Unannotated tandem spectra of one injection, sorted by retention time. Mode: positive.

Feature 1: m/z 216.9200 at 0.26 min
<pre>
- [80.948] 402
- [90.977] 90
- [152.938] 29
- [157.026] 999
- [158.030] 113
</pre>

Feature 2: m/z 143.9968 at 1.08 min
<pre>
- [78.997] 42
- [84.960] 999
- [97.008] 218
- [102.013] 35
- [102.970] 238
- [120.024] 624
- [120.981] 103
- [122.019] 526
</pre>

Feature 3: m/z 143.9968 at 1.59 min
<pre>
- [78.997] 33
- [84.960] 999
- [97.008] 218
- [102.013] 42
- [102.970] 241
- [120.023] 566
- [120.981] 112
- [121.027] 24
- [122.019] 564
</pre>

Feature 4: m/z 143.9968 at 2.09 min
<pre>
- [60.958] 33
- [78.997] 42
- [84.960] 999
- [97.007] 272
- [102.013] 57
- [102.970] 213
- [120.023] 748
- [120.981] 118
- [122.019] 733
</pre>

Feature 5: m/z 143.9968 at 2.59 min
<pre>
- [60.958] 61
- [78.997] 70
- [79.018] 22
- [84.960] 954
- [88.023] 22
- [97.008] 374
- [102.013] 65
- [102.970] 216
- [120.024] 863
- [120.981] 86
- [121.027] 47
- [121.966] 39
- [122.019] 999
</pre>

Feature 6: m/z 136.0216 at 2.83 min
<pre>
- [107.049] 45
- [136.021] 999
</pre>

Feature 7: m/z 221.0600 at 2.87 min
<pre>
- [107.060] 19
- [108.068] 55
- [169.063] 19
- [185.082] 179
- [186.090] 494
- [187.093] 24
- [221.059] 999
</pre>

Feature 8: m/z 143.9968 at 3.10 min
<pre>
- [56.965] 44
- [60.958] 59
- [78.997] 51
- [79.018] 184
- [84.960] 674
- [88.023] 133
- [97.008] 292
- [102.013] 46
- [102.970] 156
- [120.024] 679
- [120.981] 69
- [121.966] 37
- [122.019] 999
</pre>

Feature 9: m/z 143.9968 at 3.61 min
<pre>
- [60.958] 121
- [78.997] 51
- [79.018] 251
- [84.960] 589
- [88.023] 140
- [97.007] 311
- [102.013] 47
- [102.970] 130
- [120.023] 596
- [120.981] 49
- [121.966] 94
- [122.019] 999
</pre>

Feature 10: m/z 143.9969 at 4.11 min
<pre>
- [60.958] 146
- [70.013] 25
- [78.997] 28
- [79.018] 335
- [84.960] 521
- [88.023] 202
- [97.008] 215
- [102.970] 159
- [120.024] 524
- [120.981] 62
- [121.966] 99
- [122.019] 999
</pre>

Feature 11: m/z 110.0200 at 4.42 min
<pre>
- [56.047] 20
- [67.055] 91
- [72.937] 24
- [81.070] 27
- [86.006] 25
- [87.004] 999
- [93.045] 30
- [96.009] 159
</pre>

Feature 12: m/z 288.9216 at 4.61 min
<pre>
- [71.980] 57
- [84.959] 56
- [90.977] 999
- [184.861] 67
- [196.901] 66
- [220.935] 130
- [242.908] 131
- [255.207] 69
</pre>

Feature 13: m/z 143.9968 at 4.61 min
<pre>
- [56.965] 32
- [60.958] 134
- [62.929] 164
- [78.997] 30
- [79.018] 283
- [84.960] 523
- [88.023] 156
- [97.007] 234
- [102.970] 110
- [103.955] 91
- [120.023] 367
- [120.981] 59
- [121.966] 825
- [122.019] 999
</pre>

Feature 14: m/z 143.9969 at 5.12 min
<pre>
- [56.965] 77
- [60.958] 140
- [62.930] 142
- [79.018] 454
- [84.960] 516
- [88.023] 297
- [97.008] 129
- [102.970] 96
- [103.956] 117
- [120.024] 260
- [120.965] 75
- [120.981] 40
- [121.966] 999
- [122.019] 787
</pre>

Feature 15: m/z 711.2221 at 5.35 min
<pre>
- [184.182] 23
- [255.309] 20
- [298.077] 26
- [316.084] 136
- [328.088] 25
- [398.091] 999
- [399.093] 107
- [416.101] 369
</pre>

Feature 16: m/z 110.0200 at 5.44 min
<pre>
- [72.937] 35
- [77.999] 66
- [86.006] 23
- [87.004] 999
- [88.004] 27
- [90.948] 22
- [96.009] 139
</pre>

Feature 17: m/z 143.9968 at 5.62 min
<pre>
- [56.965] 89
- [60.958] 168
- [62.929] 204
- [70.013] 116
- [79.018] 975
- [84.960] 390
- [88.023] 660
- [97.007] 129
- [102.970] 128
- [103.956] 86
- [120.023] 175
- [120.965] 35
- [121.966] 999
- [122.019] 675
</pre>

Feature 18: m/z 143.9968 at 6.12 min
<pre>
- [56.965] 97
- [60.958] 121
- [62.929] 219
- [70.013] 130
- [79.018] 791
- [84.960] 307
- [88.023] 577
- [97.008] 31
- [102.970] 75
- [103.955] 117
- [120.023] 37
- [120.965] 39
- [121.966] 999
- [122.019] 331
</pre>

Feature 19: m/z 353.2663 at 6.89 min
<pre>
- [61.033] 49
- [62.071] 48
- [80.948] 76
- [119.956] 56
- [152.177] 59
- [230.140] 111
- [353.265] 999
</pre>

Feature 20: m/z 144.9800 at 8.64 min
<pre>
- [62.929] 172
- [103.955] 104
- [120.965] 21
- [121.966] 999
- [144.982] 39
</pre>

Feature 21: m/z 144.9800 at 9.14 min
<pre>
- [62.929] 197
- [103.955] 101
- [120.965] 23
- [121.966] 999
- [144.982] 34
</pre>

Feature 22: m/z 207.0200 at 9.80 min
<pre>
- [115.964] 999
- [116.972] 42
- [133.975] 403
- [156.991] 50
- [165.990] 61
- [184.001] 112
</pre>

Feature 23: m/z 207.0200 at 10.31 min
<pre>
- [115.964] 999
- [116.972] 55
- [133.975] 317
- [156.991] 40
- [165.991] 73
- [184.002] 104
</pre>

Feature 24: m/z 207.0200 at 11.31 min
<pre>
- [115.964] 999
- [116.972] 69
- [133.975] 381
- [156.991] 36
- [165.991] 72
- [184.001] 126
</pre>

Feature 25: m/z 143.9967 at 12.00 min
<pre>
- [56.965] 138
- [60.958] 143
- [62.929] 187
- [70.013] 123
- [79.018] 941
- [84.960] 739
- [88.023] 630
- [102.970] 168
- [103.955] 94
- [120.024] 107
- [120.965] 159
- [120.980] 70
- [121.966] 999
- [122.019] 335
</pre>

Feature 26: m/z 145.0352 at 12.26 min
<pre>
- [62.929] 66
- [84.960] 121
- [97.007] 112
- [102.970] 33
- [103.955] 34
- [121.966] 340
- [122.019] 999
- [145.035] 20
</pre>

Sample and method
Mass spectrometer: Q Exactive
Study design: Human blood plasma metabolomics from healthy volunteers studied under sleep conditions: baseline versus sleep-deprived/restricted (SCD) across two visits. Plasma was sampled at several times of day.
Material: six sulfa drug standard mix
Extract: methanol-water (1:1)
Method: C18 positive mode Q Exactive
Run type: standard
Title: ONR Primary - Human-Plasma
Accession: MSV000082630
